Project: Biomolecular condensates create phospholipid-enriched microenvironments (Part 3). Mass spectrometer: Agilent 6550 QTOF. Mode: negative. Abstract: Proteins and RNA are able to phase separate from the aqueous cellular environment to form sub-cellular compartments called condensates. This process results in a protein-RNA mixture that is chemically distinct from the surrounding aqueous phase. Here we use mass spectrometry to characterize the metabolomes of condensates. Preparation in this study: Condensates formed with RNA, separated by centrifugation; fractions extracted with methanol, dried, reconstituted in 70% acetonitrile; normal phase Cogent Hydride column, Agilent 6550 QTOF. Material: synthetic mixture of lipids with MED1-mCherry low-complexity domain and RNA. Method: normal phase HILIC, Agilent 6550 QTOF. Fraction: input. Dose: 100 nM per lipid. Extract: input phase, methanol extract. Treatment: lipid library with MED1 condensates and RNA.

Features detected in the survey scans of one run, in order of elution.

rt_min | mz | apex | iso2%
3.33 | 187.072 | 2.8e4 | -
3.41 | 215.033 | 3.9e4 | -
3.54 | 335.044 | 4.2e4 | -
3.62 | 232.980 | 3.8e4 | -
3.72 | 167.002 | 3.0e4 | -
3.76 | 102.020 | 3.4e4 | -
4.02 | 445.074 | 3.1e4 | -
4.10 | 165.040 | 3.6e4 | -
4.14 | 114.934 | 3.3e4 | -
4.15 | 389.014 | 2.7e4 | -
4.25 | 340.002 | 2.9e4 | -
4.48 | 187.073 | 3.6e4 | -
4.48 | 389.014 | 2.9e4 | -
4.57 | 158.939 | 2.6e4 | -
4.68 | 72.993 | 2.8e4 | -
4.78 | 138.982 | 3.0e4 | -
4.95 | 138.971 | 4.1e4 | -
4.96 | 621.128 | 2.6e4 | -
5.08 | 138.984 | 4.3e4 | -
5.13 | 379.252 | 2.9e4 | -
5.13 | 241.217 | 2.6e4 | -
5.16 | 72.993 | 2.6e4 | -
5.33 | 351.221 | 2.6e4 | -
5.51 | 290.099 | 4.1e4 | -
5.54 | 445.075 | 4.0e4 | -
5.71 | 170.991 | 3.1e4 | -
6.02 | 393.011 | 2.6e4 | -
6.09 | 94.981 | 2.9e4 | -
6.11 | 621.129 | 2.8e4 | -
6.30 | 336.050 | 3.3e4 | -
6.37 | 100.934 | 2.9e4 | -
6.44 | 241.217 | 2.7e4 | -
6.44 | 370.061 | 2.6e4 | -
7.16 | 117.030 | 4.2e4 | -
7.18 | 73.040 | 2.8e4 | -
7.20 | 255.064 | 2.7e4 | -
7.20 | 607.148 | 2.6e4 | -
7.31 | 215.061 | 3.4e4 | -
7.46 | 215.066 | 2.8e4 | -
7.46 | 393.012 | 2.8e4 | -
7.64 | 146.010 | 4.2e4 | -
7.66 | 370.060 | 3.9e4 | -
7.68 | 143.073 | 3.5e4 | -
7.76 | 203.056 | 2.5e4 | -
7.78 | 941.209 | 3.6e4 | -
7.79 | 226.990 | 2.8e4 | -
7.83 | 149.009 | 3.7e4 | -
7.83 | 447.036 | 2.9e4 | -
7.88 | 188.020 | 4.0e4 | -
7.91 | 248.082 | 4.1e4 | -
7.94 | 342.012 | 2.4e4 | -
7.96 | 344.998 | 4.2e4 | -
7.97 | 147.030 | 2.7e4 | -
7.99 | 174.953 | 3.3e4 | -
7.99 | 314.066 | 3.2e4 | -
8.01 | 356.010 | 2.7e4 | -
8.01 | 473.031 | 2.3e4 | -
8.04 | 163.025 | 4.0e4 | -
8.04 | 118.994 | 2.5e4 | -
8.06 | 181.026 | 2.4e4 | -
8.06 | 393.012 | 2.2e4 | -
8.11 | 130.051 | 3.1e4 | -
8.11 | 156.030 | 2.9e4 | -
8.11 | 168.991 | 2.3e4 | -
8.14 | 199.002 | 3.7e4 | -
8.16 | 171.139 | 3.6e4 | -
8.16 | 44.997 | 2.6e4 | -
8.16 | 191.055 | 2.1e4 | -
8.17 | 203.056 | 2.2e4 | -
8.21 | 314.969 | 2.8e4 | -
8.21 | 370.061 | 1.7e4 | -
8.22 | 235.993 | 4.0e4 | -
8.22 | 649.115 | 2.6e4 | -
8.22 | 220.989 | 2.4e4 | -
8.22 | 89.024 | 2.2e4 | -
8.22 | 289.255 | 1.7e4 | -
8.24 | 177.041 | 3.1e4 | -
8.24 | 264.966 | 1.7e4 | -
8.26 | 170.992 | 2.4e4 | -
8.26 | 401.302 | 1.7e4 | -
8.27 | 192.992 | 1.6e4 | -
8.29 | 188.982 | 4.0e4 | -
8.29 | 225.010 | 3.1e4 | -
8.29 | 136.994 | 2.1e4 | -
8.30 | 165.021 | 2.2e4 | -
8.30 | 220.940 | 2.1e4 | -
8.30 | 287.953 | 2.0e4 | -
8.30 | 357.025 | 1.8e4 | -
8.30 | 419.034 | 1.8e4 | -
8.30 | 129.019 | 1.7e4 | -
8.30 | 100.005 | 1.4e4 | -
8.32 | 273.085 | 4.2e4 | -
8.32 | 483.136 | 2.4e4 | -
8.32 | 336.898 | 2.2e4 | -
8.32 | 189.077 | 1.9e4 | -
8.32 | 132.031 | 1.8e4 | -
8.32 | 217.044 | 1.7e4 | -
8.34 | 204.017 | 4.0e4 | -
8.34 | 60.993 | 2.9e4 | -
8.34 | 267.014 | 2.0e4 | -
8.34 | 171.911 | 2.0e4 | -
8.34 | 487.027 | 1.6e4 | -
8.35 | 250.002 | 2.0e4 | -
8.35 | 239.022 | 1.6e4 | -
8.35 | 39.004 | 1.6e4 | -
8.35 | 509.012 | 1.4e4 | -
8.37 | 172.025 | 3.8e4 | -
8.37 | 146.045 | 2.1e4 | -
8.39 | 112.937 | 3.1e4 | -
8.39 | 275.009 | 1.3e4 | -
8.39 | 412.026 | 1.1e4 | -
8.39 | 508.041 | 1.1e4 | -
8.39 | 523.009 | 1.0e4 | -
8.39 | 437.013 | 1.0e4 | -
8.39 | 305.004 | 1.0e4 | -
8.39 | 339.011 | 9.4e3 | -
8.39 | 557.018 | 9.3e3 | -
8.39 | 543.012 | 9.3e3 | -
8.39 | 481.016 | 9.2e3 | -
8.39 | 287.007 | 9.2e3 | -
8.39 | 407.013 | 9.2e3 | -
8.39 | 350.012 | 9.1e3 | -
8.39 | 401.014 | 8.8e3 | -
8.40 | 254.911 | 3.8e4 | -
8.40 | 323.020 | 3.4e4 | -
8.40 | 253.001 | 2.7e4 | -
8.40 | 433.015 | 2.4e4 | 48
8.40 | 276.997 | 1.8e4 | -
8.40 | 359.008 | 1.4e4 | -
8.40 | 324.021 | 1.2e4 | -
8.40 | 525.009 | 1.2e4 | -
8.40 | 360.026 | 1.2e4 | -
8.40 | 495.015 | 1.1e4 | -
8.40 | 499.014 | 9.7e3 | -
8.40 | 575.012 | 9.6e3 | -
8.40 | 489.015 | 9.6e3 | -
8.40 | 299.011 | 9.4e3 | -
8.40 | 537.015 | 9.3e3 | -
8.40 | 605.017 | 9.3e3 | -
8.40 | 140.988 | 9.2e3 | -
8.40 | 461.010 | 9.1e3 | -
8.40 | 619.021 | 8.9e3 | -
8.40 | 397.010 | 8.6e3 | -
8.40 | 332.015 | 8.6e3 | -
8.40 | 599.019 | 8.6e3 | -
8.40 | 567.014 | 8.5e3 | -
8.40 | 501.016 | 8.4e3 | -
8.40 | 310.008 | 8.2e3 | -
8.40 | 549.016 | 8.2e3 | -
8.40 | 410.014 | 7.8e3 | -
8.40 | 585.016 | 7.6e3 | -
8.42 | 130.994 | 2.0e4 | -
8.42 | 215.014 | 1.9e4 | -
8.42 | 431.012 | 1.5e4 | -
8.42 | 304.023 | 1.4e4 | -
8.42 | 475.012 | 1.2e4 | -
8.42 | 505.010 | 1.1e4 | -
8.42 | 507.015 | 1.0e4 | -
8.42 | 539.017 | 1.0e4 | -
8.42 | 545.013 | 1.0e4 | -
8.42 | 413.019 | 1.0e4 | -
8.42 | 297.006 | 1.0e4 | -
8.42 | 519.016 | 9.9e3 | -
8.42 | 569.016 | 9.5e3 | -
8.42 | 457.013 | 9.3e3 | -
8.42 | 237.000 | 9.3e3 | -
8.42 | 535.014 | 9.0e3 | -
8.42 | 379.011 | 9.0e3 | -
8.42 | 607.017 | 8.9e3 | -
8.42 | 601.020 | 8.6e3 | -
8.42 | 823.059 | 8.6e3 | -
8.42 | 425.014 | 8.5e3 | -
8.42 | 465.014 | 8.3e3 | -
8.42 | 521.013 | 8.3e3 | -
8.42 | 533.012 | 7.9e3 | -
8.42 | 561.016 | 7.9e3 | -
8.42 | 613.023 | 7.4e3 | -
8.44 | 302.017 | 2.6e4 | -
8.44 | 244.989 | 2.1e4 | -
8.44 | 530.993 | 1.8e4 | -
8.44 | 121.030 | 1.1e4 | -
8.44 | 385.005 | 1.1e4 | -
8.44 | 511.008 | 1.1e4 | -
8.44 | 273.008 | 1.0e4 | -
8.44 | 283.011 | 9.4e3 | -
8.44 | 453.008 | 8.5e3 | -
8.44 | 348.012 | 7.8e3 | -
8.44 | 647.034 | 7.7e3 | -
8.44 | 593.015 | 7.7e3 | -
8.45 | 509.002 | 1.9e4 | -
8.45 | 268.013 | 1.7e4 | -
8.45 | 423.012 | 1.2e4 | -
8.45 | 320.999 | 1.1e4 | -
8.45 | 443.011 | 9.3e3 | -
8.45 | 517.013 | 9.2e3 | -
8.45 | 555.013 | 9.1e3 | -
8.45 | 254.006 | 9.1e3 | -
8.45 | 515.017 | 8.4e3 | -
8.45 | 254.999 | 8.2e3 | -
8.47 | 182.989 | 2.0e4 | -
8.47 | 249.976 | 1.8e4 | -
8.47 | 253.038 | 1.6e4 | -
8.47 | 251.867 | 1.3e4 | -
8.47 | 491.006 | 1.1e4 | -
8.47 | 461.004 | 1.0e4 | -
8.47 | 73.030 | 9.2e3 | -
8.47 | 330.019 | 9.1e3 | -
8.47 | 194.089 | 8.5e3 | -
8.47 | 479.008 | 8.2e3 | -
8.47 | 477.003 | 8.1e3 | -
8.49 | 141.017 | 3.8e4 | -
8.49 | 336.859 | 3.2e4 | -
8.49 | 236.884 | 2.6e4 | -
8.49 | 326.994 | 1.7e4 | -
8.49 | 456.807 | 1.5e4 | -
8.49 | 226.003 | 1.2e4 | -
8.49 | 182.012 | 1.2e4 | -
8.49 | 259.839 | 1.1e4 | -
8.49 | 213.150 | 1.1e4 | -
8.49 | 274.019 | 1.0e4 | -
8.49 | 269.001 | 9.9e3 | -
8.49 | 207.051 | 7.9e3 | -
8.49 | 366.015 | 7.5e3 | -
8.49 | 218.907 | 7.5e3 | -
8.49 | 415.009 | 7.4e3 | -
8.49 | 368.013 | 7.0e3 | -
8.50 | 207.139 | 3.5e4 | -
8.50 | 196.886 | 2.5e4 | -
8.50 | 314.865 | 2.0e4 | -
8.50 | 226.994 | 2.0e4 | -
8.50 | 195.926 | 1.9e4 | -
8.50 | 129.092 | 1.6e4 | -
8.50 | 628.950 | 1.2e4 | -
8.50 | 376.999 | 1.2e4 | -
8.50 | 79.957 | 8.8e3 | -
8.50 | 708.071 | 7.6e3 | -
8.52 | 185.155 | 1.9e4 | -
8.52 | 270.252 | 1.0e4 | -
8.52 | 547.017 | 7.7e3 | -
8.52 | 129.019 | 7.6e3 | -
8.54 | 274.897 | 2.0e4 | -
8.54 | 455.004 | 1.8e4 | -
8.54 | 298.021 | 1.2e4 | -
8.54 | 272.011 | 1.0e4 | -
8.55 | 251.129 | 4.3e4 | -
8.55 | 173.082 | 3.6e4 | -
8.55 | 236.141 | 2.0e4 | -
8.55 | 197.020 | 1.4e4 | -
8.55 | 193.036 | 1.3e4 | -
8.55 | 407.141 | 1.2e4 | -
8.55 | 409.001 | 1.2e4 | -
8.55 | 149.046 | 1.2e4 | -
8.55 | 459.004 | 1.0e4 | -
8.55 | 178.963 | 9.8e3 | -
8.55 | 356.888 | 8.6e3 | -
8.55 | 178.934 | 8.6e3 | -
8.57 | 210.993 | 1.6e4 | -
8.57 | 218.991 | 1.1e4 | -
8.57 | 158.939 | 1.1e4 | -
8.57 | 177.935 | 1.1e4 | -
8.57 | 212.981 | 9.4e3 | -
8.57 | 218.945 | 8.7e3 | -
8.57 | 209.154 | 7.8e3 | -
8.57 | 254.996 | 7.8e3 | -
8.57 | 215.129 | 7.1e3 | -
8.57 | 297.010 | 7.1e3 | -
8.57 | 515.024 | 7.0e3 | -
8.59 | 199.170 | 3.8e4 | -
8.59 | 97.960 | 3.7e4 | -
8.59 | 156.928 | 2.3e4 | -
8.59 | 142.996 | 1.2e4 | -
8.59 | 980.018 | 1.1e4 | -
8.59 | 307.004 | 1.0e4 | -
8.59 | 334.015 | 9.8e3 | -
8.59 | 352.025 | 8.8e3 | -
8.59 | 525.016 | 7.3e3 | -
8.59 | 650.933 | 6.6e3 | -
8.59 | 206.157 | 6.2e3 | -
8.60 | 143.108 | 2.4e4 | -
8.60 | 265.146 | 1.8e4 | -
8.60 | 365.236 | 1.6e4 | -
8.60 | 270.990 | 1.5e4 | -
8.60 | 205.160 | 1.2e4 | -
8.60 | 337.205 | 1.2e4 | -
8.60 | 325.311 | 1.1e4 | -
8.60 | 351.025 | 9.7e3 | -
8.60 | 188.005 | 7.9e3 | -
8.60 | 113.989 | 7.7e3 | -
8.60 | 181.087 | 7.4e3 | -
8.60 | 163.023 | 6.7e3 | -
8.60 | 609.020 | 6.4e3 | -
8.62 | 231.062 | 4.4e4 | -
8.62 | 157.124 | 3.4e4 | -
8.62 | 306.962 | 2.4e4 | -
8.62 | 374.897 | 1.9e4 | -
8.62 | 330.029 | 1.8e4 | -
8.62 | 284.941 | 1.4e4 | -
8.62 | 296.922 | 1.4e4 | -
8.62 | 271.925 | 1.3e4 | -
8.62 | 355.008 | 9.6e3 | -
8.62 | 273.010 | 9.4e3 | -
8.62 | 365.006 | 9.1e3 | -
8.62 | 252.133 | 8.0e3 | -
8.62 | 215.092 | 7.4e3 | -
8.62 | 192.912 | 7.1e3 | -
8.62 | 167.017 | 7.1e3 | -
8.62 | 471.006 | 6.5e3 | -
8.64 | 331.038 | 3.1e4 | -
8.64 | 334.863 | 2.9e4 | -
8.64 | 211.134 | 2.6e4 | -
8.64 | 213.186 | 2.1e4 | -
8.64 | 297.280 | 2.1e4 | -
8.64 | 242.148 | 1.6e4 | -
8.64 | 143.074 | 1.2e4 | -
8.64 | 186.085 | 9.5e3 | -
8.64 | 412.842 | 8.9e3 | -
8.64 | 199.098 | 7.8e3 | -
8.64 | 34.968 | 7.8e3 | -
8.64 | 489.012 | 7.5e3 | -
8.64 | 318.013 | 7.0e3 | -
8.64 | 138.020 | 6.9e3 | -
8.64 | 297.159 | 6.6e3 | -
8.64 | 353.341 | 6.4e3 | -
8.65 | 241.217 | 4.3e4 | -
8.65 | 94.981 | 3.0e4 | -
8.65 | 342.018 | 1.7e4 | -
8.65 | 135.971 | 1.1e4 | -
8.65 | 373.053 | 9.7e3 | -
8.65 | 225.146 | 9.0e3 | -
8.65 | 297.244 | 8.6e3 | -
8.65 | 505.013 | 8.3e3 | -
8.65 | 452.875 | 7.9e3 | -
8.65 | 367.213 | 7.7e3 | -
8.65 | 320.012 | 7.2e3 | -
8.65 | 337.311 | 6.8e3 | -
8.65 | 116.072 | 6.6e3 | -
8.65 | 617.036 | 6.0e3 | -
8.67 | 655.420 | 1.3e4 | -
8.67 | 352.867 | 9.8e3 | -
8.67 | 461.011 | 8.6e3 | -
8.67 | 430.835 | 8.3e3 | -
8.67 | 187.998 | 7.9e3 | -
8.67 | 372.866 | 7.2e3 | -
8.69 | 294.988 | 1.3e4 | -
8.69 | 357.017 | 1.1e4 | -
8.69 | 320.998 | 9.8e3 | -
8.70 | 60.017 | 4.2e4 | -
8.70 | 242.988 | 2.5e4 | -
8.70 | 1035.994 | 2.0e4 | -
8.70 | 376.024 | 9.2e3 | -
8.70 | 127.002 | 9.1e3 | -
8.70 | 350.911 | 8.7e3 | -
8.70 | 463.017 | 7.5e3 | -
8.70 | 115.040 | 7.5e3 | -
8.70 | 128.998 | 7.5e3 | -
8.72 | 276.046 | 3.7e4 | -
8.72 | 199.134 | 1.3e4 | -
8.72 | 115.076 | 1.3e4 | -
8.72 | 441.007 | 1.2e4 | -
8.72 | 358.025 | 1.1e4 | -
8.72 | 356.037 | 8.1e3 | -
8.72 | 444.020 | 7.6e3 | -
8.73 | 401.996 | 2.4e4 | -
8.73 | 243.087 | 2.2e4 | -
8.73 | 147.030 | 1.9e4 | -
8.73 | 393.267 | 9.6e3 | -
8.73 | 517.006 | 9.4e3 | -
8.75 | 515.999 | 1.4e4 | -
8.75 | 244.057 | 1.2e4 | -
8.75 | 317.022 | 9.6e3 | -
8.75 | 275.087 | 8.7e3 | -
8.75 | 212.985 | 7.9e3 | -
8.77 | 525.142 | 4.2e4 | -
8.77 | 382.017 | 1.7e4 | -
8.77 | 364.034 | 1.3e4 | -
8.77 | 404.008 | 1.1e4 | -
8.77 | 227.165 | 9.9e3 | -
8.77 | 92.996 | 9.0e3 | -
8.79 | 174.088 | 2.4e4 | -
8.79 | 219.101 | 1.3e4 | -
8.80 | 189.040 | 1.5e4 | -
8.82 | 238.982 | 1.3e4 | -
8.82 | 305.007 | 1.0e4 | -
8.82 | 275.050 | 1.0e4 | -
8.83 | 249.980 | 1.8e4 | -
8.83 | 243.061 | 1.0e4 | -
8.83 | 306.028 | 9.7e3 | -
8.85 | 159.067 | 3.8e4 | -
8.85 | 460.018 | 1.5e4 | -
8.85 | 418.025 | 1.3e4 | -
8.85 | 461.014 | 1.0e4 | -
8.85 | 195.139 | 1.0e4 | -
8.85 | 270.007 | 8.3e3 | -
8.85 | 517.011 | 8.2e3 | -
8.87 | 204.016 | 1.5e4 | -
8.87 | 261.033 | 1.4e4 | -
8.87 | 201.077 | 1.4e4 | -
8.87 | 509.016 | 8.5e3 | -
8.87 | 475.014 | 7.7e3 | -
8.87 | 169.956 | 7.5e3 | -
